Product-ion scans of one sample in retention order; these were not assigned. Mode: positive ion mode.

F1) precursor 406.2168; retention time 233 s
133.0846 / 116; 144.0766 / 117; 166.0887 / 168; 177.1118 / 95; 178.1152 / 32; 180.0982 / 23; 188.1024 / 131; 199.0959 / 34; 210.1156 / 149; 217.1043 / 22; 221.1366 / 42; 232.1293 / 102; 254.1422 / 76; 261.1334 / 20; 276.1545 / 35; 283.1743 / 45; 298.1672 / 23; 331.1736 / 19; 351.6954 / 30; 373.2059 / 37; 373.7111 / 27; 395.2239 / 209; 395.7260 / 177; 396.2303 / 62; 403.2042 / 44; 403.7083 / 95; 404.2115 / 37; 406.2167 / 999

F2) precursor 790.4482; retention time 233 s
133.0833 / 48; 214.1278 / 38; 786.4984 / 65; 788.2935 / 24; 790.4494 / 999

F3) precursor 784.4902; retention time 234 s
131.0683 / 52; 133.0869 / 182; 134.0852 / 26; 175.1012 / 33; 177.1140 / 99; 221.1380 / 29; 284.1585 / 28; 309.1974 / 22; 353.2206 / 31; 397.2344 / 43; 767.4620 / 207; 768.4669 / 71; 769.4592 / 54; 784.4888 / 999

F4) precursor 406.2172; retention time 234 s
124.0789 / 111; 133.0847 / 443; 142.0907 / 62; 144.0778 / 106; 155.0988 / 139; 166.0887 / 182; 168.1040 / 110; 175.0964 / 61; 177.1109 / 534; 178.1144 / 73; 180.1015 / 441; 188.1015 / 359; 189.0504 / 64; 199.1258 / 129; 210.1147 / 131; 211.1213 / 67; 221.1375 / 120; 232.1270 / 126; 254.1422 / 139; 276.1604 / 71; 303.1674 / 316; 351.1976 / 68; 395.2246 / 171; 395.7272 / 208; 396.2355 / 62; 403.2071 / 122; 404.2104 / 76; 406.2158 / 999

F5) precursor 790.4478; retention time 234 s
185.0919 / 142; 786.5008 / 94; 790.4459 / 999

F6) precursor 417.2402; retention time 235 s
102.0672 / 103; 124.0797 / 175; 131.0689 / 84; 133.0855 / 999; 134.0882 / 77; 144.0768 / 299; 155.0977 / 346; 166.0894 / 611; 175.0975 / 63; 177.1123 / 876; 178.1147 / 117; 188.1021 / 405; 199.1246 / 318; 210.1156 / 199; 221.1386 / 486; 222.1427 / 100; 230.1491 / 60; 232.1281 / 173; 243.1509 / 217; 254.1420 / 118; 265.1653 / 199; 283.1752 / 60; 309.1873 / 68; 353.2166 / 69; 384.2369 / 64; 406.2481 / 144; 406.7487 / 82; 417.2387 / 107

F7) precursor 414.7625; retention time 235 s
102.0670 / 121; 124.0804 / 90; 133.0859 / 953; 134.0910 / 48; 144.0766 / 263; 155.0981 / 341; 166.0901 / 197; 175.0976 / 50; 177.1118 / 999; 178.1144 / 70; 188.1024 / 212; 190.1201 / 44; 199.1242 / 395; 210.1153 / 180; 221.1378 / 661; 232.1273 / 103; 239.1476 / 56; 243.1511 / 337; 254.1412 / 44; 265.1628 / 320; 309.1907 / 86; 353.2178 / 57; 384.2385 / 48; 397.2402 / 57; 406.2489 / 333; 406.7474 / 138; 407.2523 / 77; 414.7580 / 68

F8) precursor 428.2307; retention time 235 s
133.0854 / 183; 144.0762 / 87; 166.0901 / 211; 177.1113 / 75; 180.1001 / 30; 188.1030 / 167; 210.1143 / 183; 211.1146 / 20; 217.1046 / 30; 221.1372 / 55; 232.1286 / 131; 233.0710 / 22; 254.1420 / 93; 261.1336 / 19; 276.1589 / 54; 298.1679 / 28; 305.1524 / 22; 307.1666 / 18; 373.2107 / 22; 417.2366 / 251; 417.7414 / 209; 418.2425 / 55; 425.2238 / 58; 425.7196 / 44; 426.2262 / 32; 428.2310 / 999

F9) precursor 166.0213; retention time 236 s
99.0165 / 8; 105.0442 / 23; 106.0262 / 12; 107.0382 / 15; 108.0428 / 20; 121.0399 / 10; 124.9902 / 10; 133.0386 / 21; 134.0474 / 148; 135.0515 / 15; 137.0163 / 224; 138.0011 / 35; 138.0218 / 38; 139.0123 / 13; 166.0202 / 999

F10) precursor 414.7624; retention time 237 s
102.0652 / 153; 131.0692 / 76; 133.0854 / 607; 135.0574 / 278; 136.0780 / 92; 144.0765 / 85; 155.0984 / 264; 166.0196 / 126; 166.0902 / 181; 171.1144 / 73; 177.1113 / 480; 188.1036 / 100; 197.1576 / 77; 199.1244 / 204; 205.0691 / 118; 219.1191 / 88; 221.1360 / 406; 236.0337 / 385; 243.1487 / 199; 265.1623 / 173; 287.1724 / 88; 337.1039 / 153; 353.2283 / 77; 370.0827 / 999; 371.0865 / 226; 372.0808 / 108; 406.2457 / 106; 406.7464 / 130

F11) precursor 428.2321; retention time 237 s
102.0672 / 159; 124.0805 / 108; 131.0706 / 44; 133.0858 / 999; 134.0902 / 42; 146.0929 / 103; 155.0984 / 439; 164.1052 / 38; 168.1054 / 32; 175.0966 / 35; 177.1125 / 993; 178.1155 / 47; 186.1163 / 28; 199.1252 / 360; 200.1283 / 26; 221.1378 / 406; 222.1420 / 44; 239.1482 / 40; 243.1512 / 115; 265.1646 / 111; 307.1765 / 23; 309.1906 / 72; 327.2002 / 30; 353.2158 / 29; 371.2278 / 34; 397.2446 / 41; 415.2543 / 29; 428.2306 / 54

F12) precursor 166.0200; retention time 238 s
105.0449 / 43; 134.0466 / 248; 137.0155 / 265; 138.0229 / 56; 166.0201 / 999

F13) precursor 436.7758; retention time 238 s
102.0666 / 153; 124.0793 / 55; 133.0857 / 999; 134.0882 / 61; 144.0772 / 150; 146.0930 / 58; 155.0981 / 271; 166.0886 / 310; 175.0936 / 64; 177.1122 / 978; 178.1150 / 72; 188.1030 / 215; 199.1245 / 500; 210.1164 / 171; 221.1382 / 673; 232.1318 / 87; 243.1519 / 303; 252.1653 / 64; 254.1413 / 89; 265.1645 / 231; 309.1904 / 100; 353.2185 / 62; 397.2423 / 70; 428.2602 / 331; 428.7617 / 115; 429.2607 / 73; 435.2514 / 320; 436.7715 / 78

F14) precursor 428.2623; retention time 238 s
102.0670 / 148; 124.0801 / 109; 125.0832 / 24; 133.0852 / 999; 134.0905 / 45; 146.0926 / 101; 155.0985 / 348; 164.1019 / 35; 168.1058 / 77; 175.0962 / 42; 177.1118 / 877; 178.1137 / 85; 190.1217 / 47; 195.1185 / 41; 199.1244 / 357; 200.1268 / 35; 219.1226 / 61; 221.1376 / 338; 239.1514 / 51; 243.1510 / 112; 265.1632 / 88; 309.1931 / 29; 327.2005 / 27; 331.2242 / 25; 353.2177 / 34; 371.2274 / 45; 415.2558 / 29; 428.2589 / 66

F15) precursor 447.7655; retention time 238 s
124.0793 / 111; 133.0854 / 999; 144.0772 / 189; 145.1321 / 117; 155.0980 / 130; 166.0894 / 171; 177.1120 / 538; 180.1021 / 233; 188.1026 / 275; 199.1238 / 149; 210.1165 / 389; 221.1374 / 316; 232.1293 / 186; 243.1507 / 112; 254.1411 / 274; 265.1641 / 106; 276.1556 / 163; 298.1706 / 75; 303.1699 / 196; 428.2615 / 301; 428.7650 / 188; 429.2638 / 117; 436.7742 / 213; 437.2766 / 145; 437.7777 / 80; 439.2531 / 637; 439.7553 / 211; 440.2548 / 104

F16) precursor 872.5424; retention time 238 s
113.0624 / 19; 117.0954 / 21; 133.0864 / 153; 177.1122 / 70; 221.1320 / 28; 279.1349 / 64; 280.1394 / 35; 283.1442 / 36; 309.1962 / 26; 353.2065 / 21; 404.0850 / 21; 855.5204 / 120; 856.5167 / 80; 857.5029 / 23; 872.5433 / 999

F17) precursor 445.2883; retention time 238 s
102.0668 / 248; 133.0854 / 926; 144.0751 / 422; 145.1323 / 316; 166.0889 / 448; 177.1112 / 869; 180.1017 / 644; 188.1024 / 462; 199.1250 / 325; 210.1168 / 321; 221.1373 / 374; 232.1294 / 197; 243.1517 / 335; 254.1419 / 351; 265.1630 / 364; 276.1552 / 249; 298.1640 / 131; 303.1694 / 591; 353.2155 / 137; 417.2376 / 166; 428.2608 / 910; 428.7607 / 401; 436.7745 / 999; 437.2754 / 271; 437.7751 / 138; 439.2500 / 836; 439.7528 / 195; 440.2548 / 187

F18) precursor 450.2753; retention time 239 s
102.0667 / 112; 124.0798 / 71; 131.0693 / 37; 133.0859 / 845; 134.0887 / 44; 146.0931 / 95; 155.0986 / 427; 164.1036 / 36; 168.1065 / 67; 175.0960 / 44; 177.1123 / 999; 178.1145 / 70; 190.1200 / 33; 199.1249 / 351; 200.1280 / 25; 221.1383 / 417; 222.1424 / 28; 232.1278 / 31; 239.1504 / 29; 243.1508 / 153; 265.1641 / 118; 283.1723 / 36; 303.1680 / 27; 309.1913 / 49; 327.2005 / 32; 353.2182 / 28; 439.2525 / 29; 441.2661 / 27

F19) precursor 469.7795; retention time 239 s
102.0670 / 155; 133.0855 / 958; 134.0879 / 72; 144.0766 / 186; 166.0893 / 181; 177.1115 / 551; 178.1145 / 69; 188.1029 / 274; 199.1244 / 89; 210.1159 / 278; 221.1379 / 359; 232.1297 / 271; 243.1509 / 122; 254.1433 / 226; 265.1641 / 187; 276.1554 / 97; 298.1676 / 80; 309.1901 / 80; 450.2754 / 373; 450.7768 / 209; 458.7883 / 415; 459.2888 / 201; 459.7908 / 112; 461.2650 / 999; 461.7675 / 352; 462.2664 / 76; 467.3027 / 87; 469.7740 / 315

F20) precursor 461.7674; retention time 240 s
102.0677 / 77; 131.0700 / 78; 133.0856 / 829; 134.0888 / 53; 144.0761 / 344; 155.0978 / 239; 166.0891 / 441; 175.0949 / 95; 177.1117 / 999; 178.1142 / 157; 180.1003 / 59; 188.1029 / 562; 199.1247 / 241; 210.1155 / 423; 211.1178 / 54; 221.1383 / 491; 222.1404 / 94; 232.1286 / 378; 243.1504 / 238; 254.1420 / 205; 265.1633 / 139; 276.1555 / 100; 309.1926 / 124; 353.2176 / 71; 450.2735 / 115; 450.7752 / 159; 459.2874 / 88; 461.7675 / 90

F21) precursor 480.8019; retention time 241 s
102.0676 / 83; 133.0856 / 778; 134.0895 / 61; 144.0764 / 177; 155.0978 / 137; 166.0891 / 118; 177.1118 / 999; 178.1156 / 60; 188.1023 / 162; 199.1250 / 220; 210.1147 / 145; 221.1383 / 616; 222.1417 / 46; 230.1504 / 47; 232.1297 / 131; 239.1472 / 48; 243.1513 / 313; 254.1409 / 64; 265.1649 / 195; 276.1555 / 61; 287.1757 / 51; 309.1890 / 74; 353.2176 / 92; 397.2418 / 53; 472.2862 / 223; 472.7859 / 120; 479.2769 / 51; 480.8028 / 115

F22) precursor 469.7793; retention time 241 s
102.0664 / 120; 124.0807 / 96; 133.0856 / 910; 134.0900 / 55; 146.0934 / 151; 155.0988 / 428; 166.0885 / 68; 175.0956 / 76; 177.1118 / 999; 178.1149 / 68; 188.1030 / 64; 199.1250 / 472; 210.1151 / 56; 219.1200 / 47; 221.1393 / 640; 232.1247 / 80; 243.1514 / 232; 254.1412 / 80; 265.1664 / 166; 276.1560 / 47; 309.1912 / 75; 353.2155 / 58; 450.2748 / 104; 458.7882 / 124; 459.2841 / 61; 461.2664 / 112; 461.7686 / 79; 469.7777 / 72

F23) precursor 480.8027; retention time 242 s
102.0666 / 204; 124.0806 / 168; 133.0858 / 999; 134.0896 / 72; 144.0771 / 129; 155.0997 / 163; 166.0894 / 343; 175.0961 / 99; 177.1119 / 990; 178.1149 / 103; 188.1010 / 204; 199.1243 / 407; 210.1161 / 114; 221.1389 / 607; 222.1407 / 96; 230.1532 / 73; 232.1283 / 122; 243.1516 / 300; 254.1428 / 118; 265.1635 / 273; 276.1535 / 62; 287.1790 / 65; 309.1907 / 124; 397.2420 / 84; 472.2883 / 279; 472.7880 / 88; 479.2748 / 95; 480.7998 / 172

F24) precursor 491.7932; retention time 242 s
102.0675 / 143; 124.0806 / 90; 133.0857 / 999; 144.0769 / 132; 155.0982 / 341; 166.0885 / 171; 168.1059 / 79; 177.1120 / 884; 188.1010 / 191; 199.1252 / 254; 210.1170 / 191; 221.1378 / 629; 232.1294 / 236; 243.1514 / 211; 254.1424 / 140; 265.1646 / 216; 276.1555 / 136; 298.1663 / 79; 309.1880 / 97; 472.2872 / 255; 472.7888 / 139; 480.7995 / 433; 481.3011 / 177; 483.2798 / 605; 483.7790 / 398; 484.2831 / 97; 489.3123 / 111; 491.7917 / 265

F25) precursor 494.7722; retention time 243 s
102.0672 / 127; 124.0798 / 56; 131.0687 / 42; 133.0860 / 857; 134.0879 / 51; 146.0938 / 85; 155.0987 / 396; 166.0906 / 49; 168.1062 / 72; 175.0957 / 80; 177.1123 / 999; 178.1155 / 74; 188.1022 / 63; 199.1248 / 399; 210.1157 / 74; 221.1385 / 490; 232.1281 / 50; 239.1507 / 49; 243.1511 / 202; 254.1407 / 54; 265.1646 / 147; 287.1781 / 46; 309.1900 / 86; 353.2156 / 51; 483.2794 / 118; 483.7805 / 79; 492.2902 / 45; 494.7728 / 193

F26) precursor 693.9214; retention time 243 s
169.0977 / 228; 169.1315 / 77; 183.1487 / 246; 186.1235 / 999; 187.1270 / 117; 195.1168 / 87; 197.1305 / 94; 211.1430 / 300; 213.1232 / 465; 214.1184 / 484; 244.1656 / 173; 310.2100 / 145; 311.1714 / 137; 341.2188 / 364; 373.1884 / 77; 425.2448 / 76; 482.2964 / 116; 482.7965 / 96; 510.2885 / 109; 520.3516 / 78; 587.3730 / 99; 587.8602 / 130; 623.3694 / 118; 654.3886 / 100; 690.3431 / 79; 691.2001 / 83; 691.3614 / 225; 693.9207 / 125

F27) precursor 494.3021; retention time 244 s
102.0668 / 123; 111.0742 / 51; 124.0801 / 146; 131.0691 / 48; 133.0859 / 834; 134.0882 / 95; 146.0937 / 121; 155.0992 / 552; 168.1061 / 63; 175.0956 / 94; 177.1123 / 999; 178.1151 / 59; 190.1198 / 28; 199.1246 / 397; 200.1277 / 41; 219.1223 / 32; 221.1387 / 622; 222.1441 / 35; 239.1460 / 50; 243.1518 / 292; 265.1647 / 153; 283.1765 / 34; 309.1911 / 53; 353.2160 / 32; 397.2404 / 40; 441.2695 / 30; 483.2794 / 31; 494.2953 / 80

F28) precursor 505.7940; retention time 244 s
102.0662 / 160; 124.0792 / 108; 133.0858 / 875; 134.0882 / 120; 144.0768 / 206; 146.0926 / 71; 155.0992 / 123; 166.0898 / 274; 177.1117 / 999; 178.1146 / 83; 188.1024 / 430; 199.1236 / 296; 210.1165 / 365; 221.1381 / 554; 232.1293 / 191; 243.1512 / 179; 254.1419 / 286; 265.1651 / 138; 276.1534 / 139; 283.1723 / 107; 309.1877 / 118; 353.2151 / 97; 494.3031 / 79; 494.8031 / 87; 502.8120 / 115; 503.2878 / 96; 503.3051 / 140; 505.7930 / 81

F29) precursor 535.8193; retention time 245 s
102.0676 / 99; 124.0795 / 91; 133.0856 / 875; 134.0891 / 73; 144.0760 / 115; 166.0899 / 173; 177.1117 / 544; 188.1027 / 156; 199.1256 / 78; 210.1161 / 184; 221.1386 / 290; 232.1293 / 183; 243.1522 / 75; 254.1424 / 156; 265.1632 / 101; 276.1551 / 148; 298.1678 / 70; 516.3143 / 216; 516.8157 / 97; 524.8271 / 870; 525.3286 / 437; 525.8282 / 184; 527.3051 / 876; 527.8071 / 541; 528.3082 / 210; 533.3400 / 410; 533.8402 / 182; 535.8174 / 999

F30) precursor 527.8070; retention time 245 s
102.0671 / 70; 131.0692 / 69; 133.0859 / 999; 134.0881 / 90; 144.0766 / 180; 155.0986 / 88; 166.0900 / 270; 177.1119 / 891; 178.1154 / 120; 188.1022 / 369; 199.1251 / 246; 208.1355 / 96; 210.1149 / 322; 221.1382 / 549; 230.1519 / 74; 232.1279 / 284; 243.1501 / 261; 252.1639 / 101; 254.1419 / 214; 265.1647 / 177; 276.1541 / 122; 309.1898 / 104; 353.2151 / 103; 516.3117 / 76; 516.8176 / 79; 524.8282 / 138; 525.3300 / 168; 527.8045 / 156

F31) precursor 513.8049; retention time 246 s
102.0672 / 94; 124.0800 / 100; 131.0693 / 38; 133.0854 / 787; 134.0883 / 69; 146.0927 / 97; 155.0990 / 312; 164.1021 / 69; 168.1039 / 56; 175.0975 / 35; 177.1116 / 999; 178.1158 / 64; 199.1248 / 407; 210.1175 / 39; 221.1381 / 557; 239.1461 / 51; 243.1507 / 264; 254.1417 / 41; 265.1642 / 191; 283.1739 / 53; 287.1762 / 38; 309.1935 / 58; 353.2192 / 62; 397.2415 / 40; 415.2495 / 36; 502.8108 / 57; 505.2885 / 35; 513.8043 / 38

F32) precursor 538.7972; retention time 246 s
102.0669 / 115; 124.0796 / 63; 133.0856 / 848; 134.0893 / 80; 144.0770 / 147; 146.0922 / 92; 155.0992 / 206; 166.0898 / 113; 175.0953 / 83; 177.1116 / 690; 188.1028 / 178; 199.1252 / 248; 210.1155 / 187; 221.1380 / 508; 232.1309 / 93; 243.1513 / 173; 254.1412 / 154; 265.1634 / 140; 276.1578 / 69; 287.1765 / 60; 353.2172 / 57; 527.3033 / 427; 527.8076 / 388; 528.3066 / 239; 535.8172 / 372; 536.3182 / 474; 536.8167 / 197; 538.7963 / 999

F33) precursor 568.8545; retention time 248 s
102.0669 / 123; 124.0806 / 112; 133.0854 / 999; 134.0897 / 63; 144.0759 / 107; 155.0977 / 57; 166.0891 / 85; 175.0957 / 72; 177.1115 / 753; 178.1156 / 58; 188.1024 / 121; 199.1236 / 134; 210.1156 / 127; 221.1390 / 418; 232.1281 / 132; 243.1508 / 198; 252.1661 / 98; 254.1426 / 147; 265.1641 / 184; 274.1799 / 71; 276.1565 / 138; 295.6896 / 115; 309.1911 / 102; 317.7019 / 64; 353.2146 / 73; 560.3411 / 121; 560.8416 / 124; 568.8547 / 298

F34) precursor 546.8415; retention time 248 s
124.0812 / 172; 133.0857 / 914; 144.0761 / 187; 146.0924 / 141; 155.0983 / 130; 166.0887 / 186; 175.0930 / 76; 177.1119 / 999; 178.1128 / 102; 188.1021 / 188; 199.1252 / 230; 210.1169 / 266; 221.1379 / 634; 230.1536 / 111; 232.1288 / 230; 243.1515 / 333; 254.1415 / 205; 265.1654 / 150; 287.1752 / 100; 295.6901 / 137; 309.1912 / 96; 353.2150 / 81; 384.2450 / 84; 510.3372 / 73; 538.3288 / 123; 538.8263 / 120; 539.3276 / 92; 546.8386 / 180

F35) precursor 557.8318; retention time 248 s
102.0668 / 132; 124.0812 / 143; 131.0690 / 75; 133.0855 / 760; 134.0888 / 67; 146.0929 / 65; 155.0982 / 253; 175.0966 / 75; 177.1119 / 999; 199.1244 / 397; 219.1220 / 56; 221.1383 / 612; 243.1514 / 369; 254.1404 / 54; 265.1639 / 326; 276.1549 / 54; 287.1746 / 145; 309.1911 / 89; 353.2144 / 77; 397.2433 / 53; 441.2694 / 56; 538.3335 / 88; 546.8403 / 133; 547.3380 / 118; 549.3167 / 251; 549.8201 / 162; 555.3513 / 163; 557.8296 / 268

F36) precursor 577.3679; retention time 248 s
102.0666 / 120; 124.0801 / 166; 133.0855 / 745; 134.0895 / 97; 144.0769 / 138; 155.0968 / 71; 166.0908 / 71; 177.1121 / 476; 178.1161 / 81; 188.1035 / 97; 210.1160 / 134; 221.1384 / 224; 232.1275 / 79; 243.1497 / 65; 252.1656 / 65; 254.1422 / 122; 265.1627 / 108; 276.1546 / 108; 317.7053 / 65; 560.3409 / 150; 560.8419 / 87; 568.8544 / 999; 569.3558 / 535; 569.8558 / 206; 571.3317 / 705; 571.8314 / 323; 572.3348 / 67; 577.3663 / 840

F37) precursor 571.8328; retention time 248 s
102.0682 / 145; 133.0865 / 999; 144.0770 / 141; 155.0969 / 87; 166.0901 / 139; 175.0954 / 130; 177.1122 / 860; 178.1148 / 111; 188.1041 / 247; 199.1261 / 157; 210.1157 / 244; 221.1379 / 556; 232.1297 / 185; 243.1516 / 151; 252.1643 / 129; 254.1423 / 215; 265.1649 / 205; 274.1803 / 93; 276.1549 / 111; 295.6918 / 123; 298.1690 / 87; 317.7001 / 81; 353.2161 / 114; 560.3388 / 98; 568.8549 / 190; 569.3538 / 210; 569.8528 / 107; 571.8307 / 149

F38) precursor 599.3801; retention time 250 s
102.0676 / 110; 124.0801 / 122; 131.0715 / 45; 133.0856 / 695; 134.0880 / 47; 144.0765 / 113; 166.0889 / 120; 177.1120 / 455; 188.1018 / 58; 210.1162 / 46; 221.1384 / 152; 232.1268 / 56; 243.1522 / 46; 254.1415 / 60; 265.1635 / 54; 276.1541 / 65; 295.6905 / 53; 317.7064 / 42; 318.2012 / 69; 568.8520 / 62; 582.3513 / 67; 582.8568 / 58; 590.8668 / 775; 591.3676 / 428; 591.8693 / 172; 593.3439 / 524; 593.8452 / 138; 599.3809 / 999

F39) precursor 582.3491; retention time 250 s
102.0671 / 121; 124.0800 / 169; 131.0717 / 47; 133.0858 / 837; 134.0892 / 70; 146.0940 / 58; 155.0987 / 219; 168.1069 / 59; 175.0942 / 101; 177.1122 / 999; 178.1146 / 65; 199.1248 / 294; 219.1225 / 94; 221.1386 / 643; 232.1272 / 60; 243.1504 / 397; 254.1431 / 50; 265.1648 / 290; 287.1789 / 71; 309.1906 / 166; 353.2175 / 112; 397.2399 / 99; 571.3299 / 88; 571.8283 / 81; 572.3308 / 49; 579.8444 / 197; 580.3449 / 149; 580.8458 / 54

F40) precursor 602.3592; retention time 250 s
102.0662 / 96; 124.0805 / 100; 133.0856 / 643; 144.0768 / 229; 166.0899 / 128; 177.1123 / 487; 178.1135 / 61; 188.1046 / 117; 199.1256 / 69; 210.1168 / 78; 221.1368 / 265; 232.1286 / 173; 254.1418 / 132; 265.1642 / 100; 276.1552 / 142; 309.1920 / 63; 353.2152 / 64; 590.8671 / 578; 591.3692 / 236; 591.8699 / 180; 592.3685 / 94; 593.3452 / 672; 593.8436 / 348; 594.3464 / 143; 599.3813 / 585; 599.8831 / 340; 600.3810 / 274; 602.3589 / 999

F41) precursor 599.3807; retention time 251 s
102.0677 / 269; 124.0797 / 185; 133.0856 / 816; 134.0898 / 105; 144.0750 / 271; 155.1004 / 97; 161.1156 / 91; 177.1126 / 696; 221.1370 / 216; 229.1548 / 92; 232.1250 / 95; 254.1453 / 124; 265.1616 / 116; 276.1546 / 172; 283.1766 / 140; 295.6879 / 112; 309.1915 / 158; 317.7040 / 99; 364.2123 / 110; 582.3495 / 142; 590.8675 / 589; 591.3646 / 515; 591.8707 / 238; 593.3437 / 356; 593.8458 / 262; 594.3487 / 122; 597.3528 / 90; 599.3781 / 999

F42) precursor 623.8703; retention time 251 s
102.0667 / 78; 124.0790 / 37; 131.0695 / 49; 133.0858 / 511; 134.0894 / 40; 144.0770 / 111; 155.0984 / 53; 166.0909 / 55; 177.1118 / 371; 188.1024 / 63; 210.1185 / 40; 221.1386 / 111; 254.1448 / 50; 265.1662 / 88; 276.1527 / 62; 298.1675 / 42; 309.1899 / 42; 604.3649 / 40; 612.8804 / 272; 613.3817 / 244; 613.8834 / 109; 615.3557 / 331; 615.8561 / 180; 616.3616 / 87; 621.3926 / 566; 621.8945 / 569; 622.0298 / 441; 623.8712 / 999

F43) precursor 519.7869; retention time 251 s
133.0855 / 412; 144.0762 / 204; 145.0489 / 999; 146.0497 / 147; 146.0933 / 174; 155.1003 / 133; 177.1116 / 619; 189.0747 / 107; 199.1250 / 288; 210.1149 / 94; 221.1375 / 543; 232.1289 / 120; 233.1011 / 90; 243.1518 / 279; 254.1439 / 125; 263.1518 / 86; 265.1638 / 274; 276.1544 / 117; 290.1105 / 94; 304.1468 / 140; 459.2906 / 100; 472.2992 / 98; 482.2867 / 88; 500.2968 / 97; 502.7660 / 110; 511.2742 / 90; 517.8093 / 124; 519.7861 / 254

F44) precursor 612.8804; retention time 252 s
102.0670 / 154; 117.0909 / 64; 124.0779 / 177; 133.0856 / 999; 155.1007 / 87; 164.1043 / 84; 166.0899 / 103; 177.1118 / 598; 178.1152 / 72; 199.1246 / 101; 210.1125 / 79; 221.1381 / 350; 222.1427 / 68; 230.1483 / 60; 232.1281 / 74; 243.1522 / 165; 254.1424 / 144; 265.1638 / 168; 276.1551 / 92; 295.6874 / 116; 309.1891 / 63; 317.7072 / 70; 371.2241 / 86; 397.2422 / 64; 441.2630 / 76; 604.3684 / 67; 604.8670 / 85; 612.8760 / 419

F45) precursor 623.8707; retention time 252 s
102.0664 / 181; 124.0799 / 112; 133.0853 / 999; 144.0767 / 136; 155.0998 / 99; 175.0958 / 130; 177.1122 / 565; 199.1242 / 166; 210.1135 / 106; 221.1391 / 606; 222.1413 / 95; 232.1239 / 82; 243.1524 / 539; 254.1450 / 91; 265.1645 / 295; 287.1752 / 115; 309.1885 / 101; 353.2150 / 98; 540.0090 / 113; 612.8806 / 207; 613.3796 / 330; 613.8813 / 148; 615.3591 / 209; 615.8594 / 182; 621.3929 / 443; 621.8959 / 401; 622.0298 / 803; 623.8698 / 843

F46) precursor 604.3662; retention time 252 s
102.0678 / 187; 124.0791 / 93; 133.0861 / 800; 146.0947 / 58; 155.0970 / 174; 175.0966 / 84; 177.1122 / 999; 188.1035 / 89; 199.1235 / 557; 212.1334 / 60; 219.1241 / 85; 221.1371 / 612; 223.1520 / 110; 243.1503 / 287; 244.0949 / 113; 265.1639 / 314; 287.1756 / 70; 309.1905 / 175; 327.2021 / 77; 353.2213 / 119; 359.1606 / 62; 379.1596 / 58; 459.2755 / 67; 485.2939 / 66; 593.8452 / 60; 601.8630 / 73; 602.3597 / 99; 604.3641 / 156

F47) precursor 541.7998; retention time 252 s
99.0432 / 119; 102.0676 / 150; 133.0867 / 515; 145.0495 / 999; 156.0762 / 177; 166.0915 / 110; 177.1108 / 280; 188.1022 / 127; 189.0735 / 109; 210.1197 / 222; 221.1383 / 305; 232.1300 / 157; 233.1023 / 114; 254.1412 / 174; 260.1235 / 118; 265.1649 / 115; 276.1526 / 126; 295.6893 / 239; 480.7982 / 182; 481.3021 / 173; 483.2814 / 213; 522.3050 / 117; 524.2777 / 253; 531.3027 / 125; 533.2872 / 151; 539.3230 / 264; 539.8232 / 139; 541.7987 / 921

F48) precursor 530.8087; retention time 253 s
99.0447 / 118; 102.0667 / 95; 120.0794 / 103; 124.0792 / 81; 133.0846 / 410; 145.0498 / 999; 155.1014 / 135; 166.0883 / 167; 177.1113 / 326; 188.1021 / 161; 189.0744 / 102; 199.1242 / 133; 210.1163 / 129; 221.1371 / 248; 222.1413 / 86; 232.1280 / 261; 233.1006 / 119; 243.1533 / 105; 254.1433 / 110; 265.1629 / 92; 274.1816 / 85; 276.1587 / 83; 277.1258 / 90; 295.6839 / 100; 296.2059 / 92; 472.2892 / 107; 480.8038 / 93; 481.3076 / 107

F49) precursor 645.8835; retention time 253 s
102.0673 / 127; 117.0904 / 83; 124.0796 / 148; 133.0855 / 999; 134.0888 / 103; 144.0766 / 123; 177.1112 / 802; 178.1116 / 81; 188.1025 / 100; 199.1247 / 159; 210.1124 / 101; 221.1375 / 359; 243.1511 / 230; 265.1646 / 271; 276.1608 / 102; 287.1786 / 142; 287.6826 / 75; 309.1888 / 192; 377.1435 / 274; 441.2599 / 87; 485.2962 / 84; 634.8871 / 126; 635.3883 / 143; 637.3760 / 222; 637.8669 / 131; 643.4019 / 437; 643.9072 / 543; 645.8828 / 741

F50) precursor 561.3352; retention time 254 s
133.0861 / 410; 144.0755 / 68; 145.0482 / 999; 146.0521 / 69; 146.0941 / 85; 166.0870 / 99; 175.0961 / 73; 177.1111 / 289; 188.1026 / 103; 189.0743 / 121; 221.1377 / 95; 232.1294 / 87; 233.1019 / 108; 254.1404 / 210; 265.1620 / 69; 309.1893 / 81; 317.7075 / 73; 502.8134 / 97; 505.2920 / 158; 543.8112 / 64; 544.3174 / 93; 546.3005 / 116; 546.7966 / 66; 552.8234 / 163; 553.3212 / 101; 555.3010 / 85; 555.8026 / 89; 561.3345 / 292

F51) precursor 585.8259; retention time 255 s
133.0858 / 372; 144.0771 / 188; 145.0499 / 999; 146.0527 / 111; 166.0882 / 139; 177.1117 / 385; 189.0757 / 96; 221.1371 / 86; 233.1015 / 108; 254.1405 / 98; 265.1635 / 82; 274.1791 / 73; 276.1547 / 135; 277.1244 / 75; 295.6884 / 85; 298.1673 / 96; 304.1491 / 77; 333.0637 / 229; 527.3068 / 207; 527.8039 / 71; 566.3273 / 92; 568.3081 / 97; 575.3338 / 114; 577.3125 / 173; 577.8116 / 130; 583.3493 / 301; 583.8503 / 337; 585.8270 / 820

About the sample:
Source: Homo sapiens
Instrument: maXis
Study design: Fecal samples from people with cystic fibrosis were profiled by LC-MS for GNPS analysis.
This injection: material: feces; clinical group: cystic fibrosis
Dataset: CF Fecal study
